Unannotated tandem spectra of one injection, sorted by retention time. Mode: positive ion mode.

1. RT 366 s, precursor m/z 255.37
strong (>30%): 109.17 111.15 139.25 149.24 167.27 177.27 191.30 195.29 201.29 209.32 219.32 224.31 237.35
medium (5-30%): 192.26

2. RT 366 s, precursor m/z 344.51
strong (>30%): 102.19 344.58
medium (5-30%): 62.12 81.15 101.12 123.24 344.53 344.56
weak (<5%): 84.16 128.23 184.35 309.44 344.49

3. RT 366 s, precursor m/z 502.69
strong (>30%): 89.15 117.17 133.22 451.61 469.63
medium (5-30%): 391.53 419.55 423.55 433.58 437.58 451.57 469.60 487.66 487.76

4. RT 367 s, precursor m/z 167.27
strong (>30%): 55.07 107.19 109.17 149.24 167.27
medium (5-30%): 79.13 81.15 83.17 91.14 93.16 111.19 121.22 131.22 139.21

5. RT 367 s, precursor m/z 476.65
strong (>30%): 97.11 277.25
medium (5-30%): 150.22 423.58 441.58 441.61 459.63 476.67 476.70 476.74
weak (<5%): 169.20 363.47 409.52 423.55

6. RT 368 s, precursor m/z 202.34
strong (>30%): 167.27
medium (5-30%): 93.16 107.19 109.17 121.22 131.22 138.24 139.25 149.24 185.30 202.32 202.36
weak (<5%): 166.26 202.29

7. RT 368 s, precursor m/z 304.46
strong (>30%): 182.30 304.46
medium (5-30%): 82.15 105.14 150.24
weak (<5%): 108.19 183.30

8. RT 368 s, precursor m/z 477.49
strong (>30%): 277.25 477.50
medium (5-30%): 97.11 150.22 173.54 278.25 477.66 477.70 477.74
weak (<5%): 125.13 169.20 445.60 459.63 477.62

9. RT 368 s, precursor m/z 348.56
strong (>30%): 316.50 348.56
medium (5-30%): 96.18 317.51
weak (<5%): 124.24 176.32 199.24 265.33 288.42 313.44 348.49 348.51 348.52 348.60

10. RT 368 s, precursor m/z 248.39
strong (>30%): 107.19 129.22 135.21 163.24 195.29 199.29 213.32 248.34 248.41
medium (5-30%): 83.17 141.19 181.27 248.37 248.45

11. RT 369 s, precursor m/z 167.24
strong (>30%): 55.07 79.13 83.17 93.16 107.19 109.17 111.19 139.21 149.24 167.27
medium (5-30%): 55.11 91.14 95.14 121.22

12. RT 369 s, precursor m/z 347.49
strong (>30%): 96.18 316.50 347.50 347.54 347.58
medium (5-30%): 124.23 163.24 189.28 207.31 265.35 301.44 313.44 316.43 330.46

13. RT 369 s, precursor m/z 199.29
strong (>30%): 93.16 111.19 121.18 139.21
medium (5-30%): 55.07 55.11 74.17 79.13 83.17 95.18 97.16 149.21 167.24 199.38

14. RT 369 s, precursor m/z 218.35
strong (>30%): 137.23 165.25 183.28 201.31 218.41
medium (5-30%): 95.18 119.20 123.20 140.22 155.26 177.15 177.27 218.33 218.37

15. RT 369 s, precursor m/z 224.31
strong (>30%): 93.16 114.08 137.23 142.10 165.25 183.28 224.31 224.35
medium (5-30%): 121.18 123.20 164.23 165.22 192.26 196.29

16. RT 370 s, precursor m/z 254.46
strong (>30%): 254.46
medium (5-30%): 84.16 111.15
weak (<5%): 135.21 149.24 167.27 177.27 198.28 209.32 222.30 236.36 237.35 254.35 254.39

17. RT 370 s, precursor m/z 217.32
strong (>30%): 139.21 167.24
medium (5-30%): 55.07 93.16 111.19 121.18 171.29 173.54 189.28 217.30 217.31 217.34 217.37 217.38

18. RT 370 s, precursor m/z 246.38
strong (>30%): 127.20 140.28 169.25 186.33 246.36 246.39 246.43
medium (5-30%): 109.17 154.28 155.22 211.34 229.33 246.32 246.47

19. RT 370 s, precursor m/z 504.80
strong (>30%): 89.15 117.17 133.22 451.61 469.63
medium (5-30%): 419.55 423.55 423.58 437.58 469.60 504.69 504.73 504.76 504.80

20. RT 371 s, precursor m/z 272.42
strong (>30%): 228.32 229.32 242.34 257.38
medium (5-30%): 159.24 165.22 173.27 173.54 187.30 212.32 212.35 213.32 215.32 229.36

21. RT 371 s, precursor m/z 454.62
strong (>30%): 359.47 373.50 373.53 387.49 391.53 401.52 401.56 419.55 419.59 437.58 437.62 454.62 454.66 454.70

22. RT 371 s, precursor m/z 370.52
strong (>30%): 259.35 277.38 291.41 295.41 305.40 309.44 319.43 323.43 337.46 337.50 355.49
medium (5-30%): 231.33 249.36 319.47

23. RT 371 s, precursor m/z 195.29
strong (>30%): 152.23 195.29
medium (5-30%): 89.15 93.16 107.19 121.22 135.21 138.20 149.24 153.24 171.23 177.27 195.28 195.31

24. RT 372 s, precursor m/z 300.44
strong (>30%): 86.18 300.49
medium (5-30%): 146.26 177.27 208.30 223.32 237.35 240.36 259.46 265.37 268.38 283.40 300.44 300.53

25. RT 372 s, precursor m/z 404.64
strong (>30%): 404.64
medium (5-30%): 173.54 351.49 369.48 369.52 386.62 404.61
weak (<5%): 291.41 309.40 309.44 319.43 341.46 387.54 404.58

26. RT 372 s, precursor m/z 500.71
strong (>30%): 173.54 387.53 405.52 405.56 419.59 433.54 447.57 447.61 465.60 465.64 466.60 466.64 483.63 483.67

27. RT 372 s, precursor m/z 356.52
strong (>30%): 117.17 321.45 339.48
medium (5-30%): 233.35 261.37 275.40 293.43 303.42 307.42 321.42 339.44 356.56 356.58 356.60

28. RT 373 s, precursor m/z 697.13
strong (>30%): 89.15 133.22 177.29 680.08
medium (5-30%): 87.13 90.15 131.20 134.22 175.27 221.36 681.09 697.13
weak (<5%): 173.55 259.46

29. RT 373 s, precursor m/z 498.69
strong (>30%): 403.54 417.57 431.56 435.60 445.59 445.63 463.58 463.62 463.66 464.62 481.65 482.65 498.69 498.73

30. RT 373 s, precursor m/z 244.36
strong (>30%): 184.28 212.30
medium (5-30%): 124.20 152.22 156.26 244.41 244.45
weak (<5%): 81.15 244.36 244.38

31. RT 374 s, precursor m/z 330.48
strong (>30%): 295.41 330.53 330.57
medium (5-30%): 167.24 189.28 207.31 235.33 249.36 253.36 267.39 277.38 295.45 313.44 330.50

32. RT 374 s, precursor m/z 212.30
strong (>30%): 124.20 152.26 184.28 212.30 212.34
medium (5-30%): 81.15 152.22 156.26 166.29 173.54 177.27 194.31 212.35 212.37

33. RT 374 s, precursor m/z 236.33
strong (>30%): 204.34 236.33 236.36 236.40
medium (5-30%): 119.20 148.22 176.25 176.32 177.25 191.32 195.28 195.29 204.27 236.44

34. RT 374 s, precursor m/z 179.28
strong (>30%): 91.14 95.14 105.17 119.20 133.23 137.23 179.28
medium (5-30%): 79.13 93.16 121.18 135.21 161.26 179.24 179.34

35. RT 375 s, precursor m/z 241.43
strong (>30%): 163.24 173.54 181.27 205.37 241.43
medium (5-30%): 107.19 111.15 121.18 135.21 167.24 180.32 195.29 223.35 224.39

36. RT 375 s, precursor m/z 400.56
strong (>30%): 277.38 305.40 319.43 323.43 333.43 337.46 347.49 351.46 365.49 365.52 383.51 400.56 400.59 400.65

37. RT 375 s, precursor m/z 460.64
strong (>30%): 173.54 331.45 349.47 363.50 367.50 377.50 381.53 391.53 395.53 409.55 427.58 431.57 445.60 445.64

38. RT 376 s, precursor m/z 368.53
strong (>30%): 245.36 273.38 287.41 291.41 305.44 315.44 333.46 336.48 351.49 352.49 368.50 368.54 368.57 368.61

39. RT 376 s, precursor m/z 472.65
strong (>30%): 173.54 361.49 379.51 389.51 393.51 393.54 407.54 421.57 421.60 425.56 439.59 439.63 440.60 457.62

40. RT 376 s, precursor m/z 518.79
strong (>30%): 103.14 117.17
medium (5-30%): 87.13 147.21 161.24 173.54 437.58 451.57 465.60 465.64 483.63 483.66 518.75 518.79

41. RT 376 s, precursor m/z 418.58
strong (>30%): 181.24 245.36 273.38 305.40 323.43 337.46 351.46 355.49 365.49 369.48 383.51 383.55 418.64 418.67

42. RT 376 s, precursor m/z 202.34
strong (>30%): 107.19 149.24 167.27
medium (5-30%): 79.13 81.15 93.16 105.17 109.17 121.22 125.22 131.22 185.30
weak (<5%): 91.14

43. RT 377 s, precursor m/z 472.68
strong (>30%): 359.47 373.50 377.50 391.53 405.52 409.55 419.55 419.59 423.55 437.58 437.61 438.58 455.61 472.74

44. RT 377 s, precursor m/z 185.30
strong (>30%): 107.19 149.24 167.27
medium (5-30%): 55.07 55.11 79.13 81.15 91.14 93.16 105.17 109.17 121.22 125.22 131.22

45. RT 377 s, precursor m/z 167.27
strong (>30%): 79.13 93.16 107.19 109.17 131.22 149.24 167.27
medium (5-30%): 55.07 55.11 81.15 91.14 105.17 121.22 125.22

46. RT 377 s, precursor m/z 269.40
strong (>30%): 165.25
medium (5-30%): 111.15 121.22 123.20 163.27 187.30 191.26 205.33 209.29 233.35 237.31 238.34 251.38 269.37

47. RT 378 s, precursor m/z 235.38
strong (>30%): 190.31 235.38
medium (5-30%): 176.28 191.32 235.33
weak (<5%): 147.23 175.25 235.34

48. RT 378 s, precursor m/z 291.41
strong (>30%): 291.42 291.46 291.50
medium (5-30%): 157.26 213.30 231.33 231.34 232.31 240.36 246.36 251.30 259.37 291.41 291.53

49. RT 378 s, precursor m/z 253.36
strong (>30%): 105.17 119.20 147.23 165.25 175.25 179.25 189.28 193.28 207.31 211.25 221.30 222.21 235.33 253.36

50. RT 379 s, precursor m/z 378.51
strong (>30%): 158.22 378.51
medium (5-30%): 220.29 330.40 346.45 348.43 360.48 378.57 378.60 378.64
weak (<5%): 159.22 347.50 361.49 378.53

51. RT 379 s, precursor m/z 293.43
strong (>30%): 173.27 187.30 188.29 215.32 233.36 234.34 248.37 258.37 261.35 276.40 293.44 293.48 293.52
medium (5-30%): 206.32

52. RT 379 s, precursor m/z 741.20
strong (>30%): 89.15 133.22 724.16 741.20
medium (5-30%): 87.13 131.20 173.54 177.29 221.36 725.16
weak (<5%): 117.21 134.22 283.46 613.28

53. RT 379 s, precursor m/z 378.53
strong (>30%): 158.22 378.51
medium (5-30%): 220.29 232.31 250.33 330.40 346.45 348.43 360.48 361.49 378.53 378.57 378.60 378.64

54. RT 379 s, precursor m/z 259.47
strong (>30%): 60.12 114.18 114.24 168.31 200.36 210.37 259.47
medium (5-30%): 55.07 55.11 84.13 86.18 173.54 242.33 259.40

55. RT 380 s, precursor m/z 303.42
strong (>30%): 303.38 303.52
medium (5-30%): 215.38 230.41 288.34 303.47
weak (<5%): 182.30 198.29 214.37 229.41 243.35 271.38 287.33 303.43

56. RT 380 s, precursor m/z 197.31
strong (>30%): 55.07 91.14 93.16 107.19 119.20 133.23 135.25 137.23 161.26 179.28 197.31
medium (5-30%): 81.15 151.26 165.22

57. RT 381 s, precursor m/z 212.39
strong (>30%): 152.29 170.32 212.39
medium (5-30%): 67.12 70.13 138.23 173.54 180.28 195.29 212.34
weak (<5%): 107.19 109.21 135.21 152.26

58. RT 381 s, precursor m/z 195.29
strong (>30%): 89.15 107.19 135.21 138.20 149.24 154.28 177.27 195.28 195.29
medium (5-30%): 79.13 91.14 93.16 121.22 153.24

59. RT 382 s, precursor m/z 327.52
strong (>30%): 141.18 309.49 327.52
medium (5-30%): 97.11 111.14 145.24 171.22 173.23 235.38 241.36 249.41 277.35 277.44 327.40

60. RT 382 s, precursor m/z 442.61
strong (>30%): 347.46 361.49 375.48 379.51 389.51 389.55 393.51 407.54 407.57 425.57 425.60
medium (5-30%): 329.43 442.61 442.64

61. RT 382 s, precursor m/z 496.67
strong (>30%): 433.58 443.61 447.57 461.60 461.64 462.60 462.64 479.63 479.67 480.63 496.67 496.71 496.75 496.78

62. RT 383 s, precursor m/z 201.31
strong (>30%): 201.35
medium (5-30%): 91.14 93.16 95.18 109.21 119.20 137.23 171.27 172.28 201.31
weak (<5%): 67.12 101.12 147.23 165.25

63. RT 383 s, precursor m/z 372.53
strong (>30%): 277.38 291.41 305.40 309.44 337.46 337.50 355.49 372.59 372.62
medium (5-30%): 231.33 259.35 319.43 319.47 323.43

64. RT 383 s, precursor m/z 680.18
strong (>30%): 680.19
medium (5-30%): 114.20 209.37 322.57 435.76 548.96 662.16 663.16
weak (<5%): 228.39 323.57 339.61 341.58 549.97 566.99

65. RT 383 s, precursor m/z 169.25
strong (>30%): 81.15 91.14 109.17 169.25
medium (5-30%): 67.12 79.13 95.14 99.18 123.20 127.20 137.20 141.23 151.23
weak (<5%): 155.22

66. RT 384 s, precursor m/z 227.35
strong (>30%): 91.14 109.17 113.17 163.27 191.30 209.32
medium (5-30%): 57.09 85.15 95.14 99.14 135.21 145.25 149.24 227.35

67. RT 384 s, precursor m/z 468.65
strong (>30%): 373.50 387.53 401.52 405.56 415.55 415.59 419.55 433.58 433.62 451.61 451.65 468.65 468.69
medium (5-30%): 434.58

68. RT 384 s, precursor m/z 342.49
strong (>30%): 307.42 325.45 325.49 342.55
medium (5-30%): 219.32 247.34 261.37 265.37 279.40 293.39 307.46 310.44 342.49 342.58

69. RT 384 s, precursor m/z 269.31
strong (>30%): 58.12 224.21
medium (5-30%): 123.20 143.21 165.25 187.30 269.31
weak (<5%): 109.17 163.27 173.54 205.33 251.38

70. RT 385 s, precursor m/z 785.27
strong (>30%): 89.15 133.22 173.55 177.29 768.22 769.23 785.27
medium (5-30%): 87.13 134.22 173.53 173.54 175.27 221.36 353.57

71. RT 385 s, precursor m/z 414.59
strong (>30%): 319.43 333.46 347.46 351.49 361.49 365.49 379.51 379.55 397.54 414.64
medium (5-30%): 273.38 301.41 337.46 414.59

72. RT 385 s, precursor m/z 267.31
strong (>30%): 58.12 222.21
medium (5-30%): 143.21 267.31 267.48
weak (<5%): 161.26 189.28 207.27 207.31 249.40 267.39

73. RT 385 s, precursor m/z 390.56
strong (>30%): 390.61
medium (5-30%): 149.17 220.35 277.38 295.41 309.44 323.43 327.47 337.46 346.58 355.49 390.54 390.58 390.65

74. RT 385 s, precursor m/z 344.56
strong (>30%): 300.53 344.56
medium (5-30%): 177.33 202.36 301.53 309.44
weak (<5%): 162.29 173.54 214.37 229.41 263.39 281.42 327.47 344.53

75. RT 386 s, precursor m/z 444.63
strong (>30%): 331.45 349.47 363.50 377.50 391.53 395.53 409.56 427.58 444.68
medium (5-30%): 303.42 367.50 381.53 409.59 444.63

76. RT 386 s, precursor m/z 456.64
strong (>30%): 343.46 361.49 375.52 389.51 393.54 403.54 403.58 407.54 421.57 421.60 439.60 456.64
medium (5-30%): 379.52 422.57

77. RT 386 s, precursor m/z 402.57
strong (>30%): 289.39 307.42 321.45 335.45 339.48 349.47 353.47 367.50 385.53 402.63 402.66
medium (5-30%): 261.37 325.45 367.47

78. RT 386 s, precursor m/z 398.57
strong (>30%): 117.17 365.48
medium (5-30%): 161.24 305.40 319.43 319.47 323.43 333.43 337.46 347.49 351.46 365.52 383.51 383.55

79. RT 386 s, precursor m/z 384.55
strong (>30%): 273.38 291.41 305.44 319.43 323.43 323.47 333.46 351.46 351.49 369.48 369.52
medium (5-30%): 245.36 287.41 337.46

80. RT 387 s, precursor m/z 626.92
strong (>30%): 184.28
medium (5-30%): 124.20 125.18 142.23 173.54 185.28 216.34
weak (<5%): 110.17 166.25

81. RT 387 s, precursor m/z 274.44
strong (>30%): 101.16 111.15 111.19 113.17 193.31 211.34 221.34 239.36
medium (5-30%): 147.26 151.26 175.29 203.31 257.39 274.44

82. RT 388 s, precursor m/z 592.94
strong (>30%): 89.15 117.17 133.22 173.54
medium (5-30%): 161.24 177.29 198.31 574.76 574.81 575.75 575.90 592.83 592.90 592.94

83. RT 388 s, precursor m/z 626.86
strong (>30%): 184.28
medium (5-30%): 124.20 125.18 142.23 185.28 216.34 591.79 626.87
weak (<5%): 110.17 173.54 485.63 573.77 592.80 609.83

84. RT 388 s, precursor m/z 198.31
strong (>30%): 124.20 198.31
medium (5-30%): 138.23 166.25
weak (<5%): 96.18 110.17 152.26

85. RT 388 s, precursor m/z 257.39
strong (>30%): 101.16 111.15 111.19 113.17 133.23 137.20 151.26 175.29 179.28 193.31 203.31 221.34 225.30 239.36

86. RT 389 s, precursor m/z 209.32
strong (>30%): 163.27 173.27 191.30
medium (5-30%): 81.15 93.16 95.14 107.19 109.17 121.22 131.22 145.24 149.24 177.27 209.32

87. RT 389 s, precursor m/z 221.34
strong (>30%): 119.20 143.21 161.26 175.29 179.28 203.31 221.31 221.34
medium (5-30%): 91.14 105.17 109.17 133.20 133.23 161.22

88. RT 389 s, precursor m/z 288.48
strong (>30%): 288.48
medium (5-30%): 88.13 101.16 109.17 239.33 288.52
weak (<5%): 111.15 146.24 151.22 173.54 193.28 200.34 253.36 288.45

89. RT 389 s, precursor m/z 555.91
strong (>30%): 521.68 555.91
medium (5-30%): 156.26 173.55 443.61 457.64 475.63 485.66 489.62 503.69 507.65 520.70 537.89 539.71

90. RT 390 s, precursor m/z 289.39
strong (>30%): 109.17 169.25 195.29 227.35 289.44 289.48
medium (5-30%): 101.16 123.20 183.28 188.19 237.35 289.41 289.43 289.47

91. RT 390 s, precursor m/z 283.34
strong (>30%): 224.21
medium (5-30%): 60.14 143.21 283.34
weak (<5%): 177.27 205.29 225.22

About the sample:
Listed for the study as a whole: Synechococcus, environmental samples
Mass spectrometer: Orbitrap ID-X
Preparation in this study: Solid-phase extraction (PPL) of marine DOM and algal extracts; LC-MS/MS on Orbitrap ID-X, positive mode, data-dependent MS2.
Sample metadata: method: Orbitrap ID-X, positive mode, MS2; extract: PPL solid-phase extraction
Study: DOM Interlab-LCMS 2021 - lab13
